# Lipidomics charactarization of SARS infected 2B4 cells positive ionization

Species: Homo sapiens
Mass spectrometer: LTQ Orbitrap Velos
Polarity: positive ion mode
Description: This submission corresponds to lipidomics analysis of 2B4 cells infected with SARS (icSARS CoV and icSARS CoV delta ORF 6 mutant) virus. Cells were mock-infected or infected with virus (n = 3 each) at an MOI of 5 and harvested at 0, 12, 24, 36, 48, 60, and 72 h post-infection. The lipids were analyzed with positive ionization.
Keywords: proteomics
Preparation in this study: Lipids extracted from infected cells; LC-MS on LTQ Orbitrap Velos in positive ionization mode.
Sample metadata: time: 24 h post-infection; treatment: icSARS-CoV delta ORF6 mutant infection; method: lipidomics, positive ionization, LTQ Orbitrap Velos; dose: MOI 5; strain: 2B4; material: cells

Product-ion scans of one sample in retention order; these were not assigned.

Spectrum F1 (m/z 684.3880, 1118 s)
184.0104:10,419.2758:8,429.0799:8,493.2930:5,573.3453:23,666.4299:10,667.3845:100

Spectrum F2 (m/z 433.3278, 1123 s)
333.2188:100,333.8217:5,345.2347:14,363.2480:73,377.1744:3,397.3486:4,401.1988:7,403.3347:15,415.3214:27,433.3279:11

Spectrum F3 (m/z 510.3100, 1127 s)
184.0066:4,247.0449:8,367.2688:23,368.2691:20,369.2798:100,492.3519:9,493.3184:6

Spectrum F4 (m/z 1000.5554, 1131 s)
265.1402:5,327.1732:6,457.2271:3,475.3249:16,549.3526:100,569.3986:15,741.4470:71,759.4982:64,793.4132:10,833.5053:51,964.6337:4,965.6486:33,982.3911:4,983.3835:5

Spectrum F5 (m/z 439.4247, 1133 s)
239.1013:5,240.1045:3,250.1340:4,315.1464:5,327.1348:8,351.1922:10,352.2964:11,369.1928:4,376.3251:7,383.2014:9,403.3148:100,421.2716:20,422.3423:55

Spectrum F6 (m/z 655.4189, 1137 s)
184.0731:100,185.0770:18,188.0975:5,219.1743:8,259.1697:20,298.3104:14,318.1304:5,495.4754:5,596.9182:12,599.2424:7,637.9796:21

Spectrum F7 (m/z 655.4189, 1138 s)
183.9918:19,259.1067:18,298.2333:6,519.3567:5,581.4496:11,599.3210:31,637.4653:100,638.4824:8

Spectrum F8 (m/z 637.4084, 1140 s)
184.0342:5,188.0404:4,203.0674:10,259.1320:100,260.1504:4,581.3536:21

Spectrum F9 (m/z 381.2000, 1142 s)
281.1268:1,315.2288:4,316.2323:3,325.1464:1,325.1985:1,343.2239:21,344.2268:14,345.2311:1,352.2086:4,353.2023:8,363.2044:1,381.1972:100

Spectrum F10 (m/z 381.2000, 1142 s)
321.2632:4,323.2013:4,324.2050:7,325.1795:25,335.2757:10,337.3572:5,339.2618:5,343.2249:13,344.2397:11,345.2535:10,349.3014:4,351.2852:5,353.2477:15,362.2982:10,363.2889:100,364.2752:13,372.2317:9,372.9285:5

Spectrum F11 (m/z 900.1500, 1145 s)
340.0755:19,340.9307:4,341.9616:12,524.1082:86,525.1431:23,526.1183:100,542.1328:13,543.2195:4,544.1227:16,882.5960:5,883.2257:24

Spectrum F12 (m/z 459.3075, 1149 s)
219.0804:4,264.1338:8,290.0566:35,292.1421:6,308.1732:6,311.1460:28,325.1831:39,336.2886:4,339.1890:31,353.2223:11,366.2509:37,367.2260:9,383.2495:100,396.2343:72,403.2061:40,413.2924:12,441.3051:19,442.2903:29

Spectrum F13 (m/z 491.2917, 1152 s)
183.0307:10,193.1129:19,221.1075:40,239.1225:26,389.2150:4,391.2556:3,399.2166:5,417.2140:31,421.2712:11,435.2180:100,447.2947:13,455.3233:29,473.2746:75

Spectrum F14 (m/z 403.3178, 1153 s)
251.1430:29,303.1700:10,315.2166:25,321.2239:4,333.2116:100,343.2060:3,347.1710:9,385.2303:21,403.3140:4

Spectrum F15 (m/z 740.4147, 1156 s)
173.0290:6,475.2369:25,493.3491:4,573.3682:9,599.5919:6,607.3476:5,681.4999:6,704.4738:8,705.4052:100,722.5059:8,723.4201:37

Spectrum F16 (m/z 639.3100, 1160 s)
526.2526:3,581.5068:16,582.3405:100,583.2615:46

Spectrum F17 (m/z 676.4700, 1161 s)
184.0073:50,477.2428:6,529.3331:5,545.2999:12,546.3125:54,547.3177:70,563.3627:6,564.2746:17,584.3907:5,585.4124:18,602.3741:40,603.3842:100,620.4124:5,641.4741:30,658.4803:19,659.4539:79

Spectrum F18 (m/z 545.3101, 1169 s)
183.0456:4,210.1595:7,234.9889:5,253.0553:5,309.1749:4,323.1757:5,433.1938:7,471.3585:8,475.3369:5,485.2636:10,489.2287:37,509.3633:5,510.4693:11,511.4776:5,517.3022:6,527.3430:88,528.4316:100,529.2332:4

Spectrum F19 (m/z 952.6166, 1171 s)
499.1093:33,519.2432:23,535.1670:31,655.5469:19,681.3682:26,717.5296:19,803.3751:21,815.2562:22,851.4612:21,852.4619:26,854.3371:26,880.6329:23,891.8715:27,896.4727:25,916.4831:53,917.6218:27,934.8702:100,935.6978:30

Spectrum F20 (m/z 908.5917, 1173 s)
534.2476:10,592.5251:8,648.5327:30,690.8375:8,709.7754:9,761.8243:11,766.4987:10,779.5014:11,787.8014:8,819.2004:9,823.4398:19,835.4866:9,849.6599:8,862.6752:16,864.8040:10,873.6954:36,890.6437:100,891.6414:48

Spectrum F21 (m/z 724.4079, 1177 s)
266.3175:5,361.3037:31,364.2467:100,539.4551:4,583.5307:6,588.4607:8,626.6548:7,637.3983:10,664.6613:6,665.6339:4,675.5885:5,688.1870:4,689.2945:6,690.5202:7,694.3688:14,695.2704:4,706.5375:43,707.4393:24

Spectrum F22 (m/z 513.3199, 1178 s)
135.0039:11,191.0595:16,209.0574:63,221.0262:8,265.1138:23,288.2493:9,341.1551:30,415.2149:11,421.3163:9,439.2578:11,443.3682:10,457.2192:99,467.2776:19,469.3083:20,477.3025:11,494.3955:25,495.3720:100,496.3672:58

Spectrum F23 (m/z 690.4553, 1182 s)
184.0657:4,505.2226:13,543.2877:13,561.2842:100,569.2974:4,599.3806:27,617.2956:97,631.3438:7,655.4312:10,672.3573:15,673.3782:25,681.5467:22

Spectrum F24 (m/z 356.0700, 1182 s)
266.9938:100,268.0042:56,268.9622:6,285.0174:13,286.0147:9,299.1853:6,337.2642:5,338.2939:3,339.0670:7,340.0640:6

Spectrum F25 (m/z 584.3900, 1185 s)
219.1172:61,220.1262:44,281.2212:3,371.2277:14,443.3078:21,524.4504:5,527.2164:6,528.3100:34,566.4258:8,567.4590:100

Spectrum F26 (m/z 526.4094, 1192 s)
211.0019:6,267.1042:5,326.1863:8,344.1819:100,385.2387:14,469.1371:6,470.1435:29,471.1661:6,508.3455:18,509.4061:18,526.4070:6

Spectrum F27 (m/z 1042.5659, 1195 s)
289.1030:16,493.2402:49,573.4435:14,759.4832:3,777.4133:100,857.5114:31,909.4724:5,927.5352:6,1025.5781:7,1042.5710:6

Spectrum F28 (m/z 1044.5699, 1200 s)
289.1799:17,290.1323:11,493.2812:20,494.2679:41,495.2493:14,573.4494:5,574.3697:13,575.3312:9,760.3195:6,777.4430:9,778.4418:65,779.3962:100,858.5242:10,859.5479:41,911.6227:12,929.4639:7,1026.7198:7,1027.6367:16

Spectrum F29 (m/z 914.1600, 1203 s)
339.9999:11,341.9706:10,538.1295:71,539.1266:25,540.1194:100,556.0574:12,558.1777:11,897.1837:24

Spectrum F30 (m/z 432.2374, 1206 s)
165.1078:3,195.0468:4,288.1088:4,289.0815:100,312.2426:3,318.3812:5,331.2062:5,349.3147:12,361.2875:7,362.2470:4,376.2155:5,403.2910:4,413.3439:8,414.2645:21,415.2291:59,423.4328:7

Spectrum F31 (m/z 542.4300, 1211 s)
138.9962:4,149.0421:6,151.0582:5,195.0668:59,196.0669:42,197.0836:6,281.1160:86,282.1146:100,283.1360:27,358.1926:20,359.2017:32,360.1914:10,367.2544:4,493.4277:7,507.4118:6,523.4504:10,524.4109:11,525.3599:22

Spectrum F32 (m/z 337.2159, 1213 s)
281.1169:100,281.7548:5,301.2610:12,302.2706:5,309.2277:3,318.2591:4,319.2596:35,320.2844:15

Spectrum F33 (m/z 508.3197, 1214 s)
367.2953:100,421.2961:4,447.3320:7,451.2438:7,452.2614:20,472.3378:4,489.4095:5,490.4025:15,491.3573:21

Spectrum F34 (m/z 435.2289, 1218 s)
305.0457:5,323.0680:19,361.1402:25,379.1287:100,379.7981:4,417.2321:15

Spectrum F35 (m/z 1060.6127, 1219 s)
251.1593:6,265.1501:7,493.2538:6,535.3572:20,549.3143:24,609.4293:4,741.3966:3,777.5386:7,819.4786:100,820.5192:3,833.4581:91,1025.6011:6,1042.9022:6,1043.6859:15

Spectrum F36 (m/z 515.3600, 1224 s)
386.2083:5,441.3181:29,442.2871:100,444.3713:6,459.2669:5,497.3739:9,498.3426:12

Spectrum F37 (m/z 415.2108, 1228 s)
119.0398:100,127.0156:6,133.0026:5,277.0864:8,279.0902:3,295.0864:26,379.2983:3,397.3250:22

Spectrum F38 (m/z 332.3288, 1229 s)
91.0340:10,118.0241:2,122.0393:62,240.2424:55,270.2937:4,275.2002:2,276.2185:3,284.2708:60,290.2967:2,296.2597:5,297.1868:3,313.2655:8,314.2603:51,315.2835:7,332.3322:100

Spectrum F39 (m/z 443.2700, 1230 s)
288.2515:14,312.1126:7,313.2375:6,326.1700:6,329.1446:6,330.1309:11,331.1190:6,367.1642:5,368.1952:24,369.1868:17,373.1744:4,385.2457:5,386.2000:19,387.2047:100,388.1996:7,424.3072:14,425.2946:52,426.2282:5

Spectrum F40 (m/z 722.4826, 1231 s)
177.0574:100,221.0439:4,291.2111:8,335.2721:4,364.3482:3,662.4893:14,687.5548:4,704.4758:13,705.5126:46

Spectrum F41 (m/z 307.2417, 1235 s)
145.0747:22,195.0767:20,201.1358:75,249.1569:3,251.0891:100,289.2074:10,290.2768:3

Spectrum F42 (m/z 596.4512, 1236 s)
140.9658:3,237.0840:5,281.1087:22,304.2604:3,337.1740:100,338.0909:4,414.2577:15,578.3943:9,579.4219:4

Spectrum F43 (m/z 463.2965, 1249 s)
333.1525:3,351.1693:5,389.2460:66,407.2554:100,445.2986:52,445.9736:3

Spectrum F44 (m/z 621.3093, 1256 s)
565.2686:100,566.2613:13

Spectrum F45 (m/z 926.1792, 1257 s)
339.9808:11,524.1337:3,552.1298:100,552.8466:5,570.1475:16,665.5437:3,909.1074:11

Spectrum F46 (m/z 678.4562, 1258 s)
177.0470:100,184.0284:18,291.1936:5,618.4685:5,660.3929:5,661.4731:22

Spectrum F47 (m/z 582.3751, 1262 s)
270.3238:4,304.2609:4,321.1731:11,322.1842:17,323.1669:6,397.3434:23,441.4040:3,477.3485:10,496.4491:3,497.3907:8,526.2390:26,539.2972:13,564.3942:100,565.5312:9

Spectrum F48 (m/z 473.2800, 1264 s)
163.1350:3,311.1456:29,323.1508:6,389.2412:100,399.2205:8,417.2097:23,455.3024:22

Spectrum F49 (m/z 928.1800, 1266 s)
340.0702:12,342.0009:8,526.2761:4,552.1377:86,553.1743:28,554.1256:100,570.1648:7,571.2758:6,572.2251:19,667.5853:6,909.8764:3,911.1102:28

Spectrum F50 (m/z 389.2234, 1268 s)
129.0067:15,136.9312:12,245.1150:9,270.2742:8,279.1160:6,298.2820:19,314.2981:7,315.1503:32,328.2997:8,332.2303:53,333.1707:100,334.1200:6,343.3102:10,353.3239:9,361.2714:11,370.2498:19,371.2445:80,372.1711:13

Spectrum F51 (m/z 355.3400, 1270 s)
267.0190:8,299.1647:5,302.2970:6,319.3135:6,320.3111:30,336.3618:5,337.3206:61,338.2894:100,338.8950:4

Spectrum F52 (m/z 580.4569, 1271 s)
265.1167:5,321.1795:100,439.3464:10,525.1531:11,562.4077:10

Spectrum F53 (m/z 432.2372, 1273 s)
171.0840:11,172.1590:14,270.3334:12,279.1383:31,312.3870:12,320.9146:24,322.9508:12,331.2760:11,344.1126:11,361.2421:29,362.2772:8,375.2715:34,376.2298:59,403.3128:55,404.3005:23,413.3552:22,414.2680:72,415.2182:100

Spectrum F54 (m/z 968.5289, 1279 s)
289.2339:5,419.1573:7,475.2778:4,493.3799:4,573.3581:20,703.4070:100,759.5062:7,783.7543:4,817.5284:20,835.5635:4,857.5013:29,924.6030:3,933.5919:4,950.6336:11,951.5610:44,953.8563:4

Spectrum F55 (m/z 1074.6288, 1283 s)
265.1766:5,549.3845:25,609.6039:4,741.5433:3,833.4794:100,962.0205:5,994.0452:3,1029.0286:4,1039.6986:7,1056.0695:5,1057.0309:12,1057.6688:14,1060.1636:3

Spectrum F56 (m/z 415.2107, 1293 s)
119.0225:100,126.9699:7,133.0028:5,247.0419:3,270.2457:10,277.0667:8,295.0857:26,359.1890:4,397.2947:13

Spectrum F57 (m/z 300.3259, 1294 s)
164.0495:5,177.0740:8,192.0480:6,244.1191:100,254.1835:4,272.2296:21,282.2166:44,283.1552:3

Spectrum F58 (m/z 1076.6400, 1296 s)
265.1853:10,266.1733:5,549.4277:11,550.3490:14,551.3815:16,833.6039:15,834.5246:46,835.5106:100,1058.7180:8,1059.6732:7

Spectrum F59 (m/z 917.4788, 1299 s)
319.0741:5,657.5270:12,699.6921:4,816.5981:6,830.5474:4,832.7065:8,835.6181:5,843.0749:5,847.4796:100,848.7039:5,861.6307:12,864.0577:8,873.7971:12,881.5247:9,887.5179:6,889.5262:7,899.5792:48,900.5952:18

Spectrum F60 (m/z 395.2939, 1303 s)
227.0410:7,241.0688:8,269.1644:4,283.1021:22,293.1661:5,297.1288:16,311.2415:5,321.2896:6,325.2290:9,335.1783:5,339.1501:91,349.2094:15,351.2053:6,353.2158:41,359.3392:13,367.2152:25,377.2365:100,378.3106:12

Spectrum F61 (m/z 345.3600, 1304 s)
101.0598:9,270.2791:20,271.2824:6,288.2897:100,289.2932:28

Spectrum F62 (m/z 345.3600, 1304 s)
233.0574:4,270.2592:14,271.2400:6,288.2697:100,289.2681:45,327.2244:3

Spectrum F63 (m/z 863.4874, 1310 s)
283.0186:33,443.2524:7,581.4771:5,603.4584:100,621.4697:16,863.4885:12

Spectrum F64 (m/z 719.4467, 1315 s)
368.1616:3,478.1625:6,488.2378:21,516.2464:11,534.1606:15,544.3204:100,590.1143:3,600.3784:18,656.4712:8,689.2813:5

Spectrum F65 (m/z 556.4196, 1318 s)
197.0228:4,241.0221:4,270.2321:23,297.1225:100,374.1922:9,415.2902:6,538.3234:7,539.4211:13

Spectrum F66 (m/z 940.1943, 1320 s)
339.9745:11,566.1541:100,584.1487:16,923.1263:11

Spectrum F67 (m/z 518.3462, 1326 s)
262.2402:13,264.2769:19,371.3369:9,389.2278:19,429.2735:8,435.4055:10,445.2322:48,459.3792:10,461.3737:20,462.3134:48,472.2980:27,482.3780:13,483.3763:62,499.4389:35,500.4022:100,501.3192:65,501.9684:9,507.7430:9

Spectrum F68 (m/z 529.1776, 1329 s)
155.0767:6,332.2871:4,339.9724:8,387.2696:7,388.2884:4,455.3056:11,473.2899:30,510.4408:9,512.0137:100

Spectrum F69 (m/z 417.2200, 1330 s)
129.0418:30,297.1024:7,305.0894:3,311.1195:7,323.1097:4,347.1269:6,361.1718:100,375.1606:5,389.2103:86,389.8169:4,399.2408:27

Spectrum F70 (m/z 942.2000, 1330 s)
340.0513:9,342.0220:6,566.1503:58,567.1929:26,568.1664:100,584.1627:12,585.2937:6,586.1853:18,681.5974:14,682.5847:7,906.6854:3,923.7910:7,924.5453:5,925.1464:18

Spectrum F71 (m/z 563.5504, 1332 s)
247.1734:3,265.2535:4,282.2380:100,327.2380:4,351.2054:6,493.2961:4,507.2709:4,527.3090:8,528.3518:3,545.3475:36,546.4368:11

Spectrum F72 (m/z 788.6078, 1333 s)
97.1010:4,117.0907:5,133.0857:33,177.1122:8,184.0731:100,603.5330:14

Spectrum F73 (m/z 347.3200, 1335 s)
89.0700:19,133.0454:25,151.0748:100,285.2685:27,291.1861:4,329.2384:9

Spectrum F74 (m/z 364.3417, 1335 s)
251.0466:67,252.0497:100,266.2840:27,307.1088:8,308.1122:38,327.2286:13,328.2316:32,345.9756:4
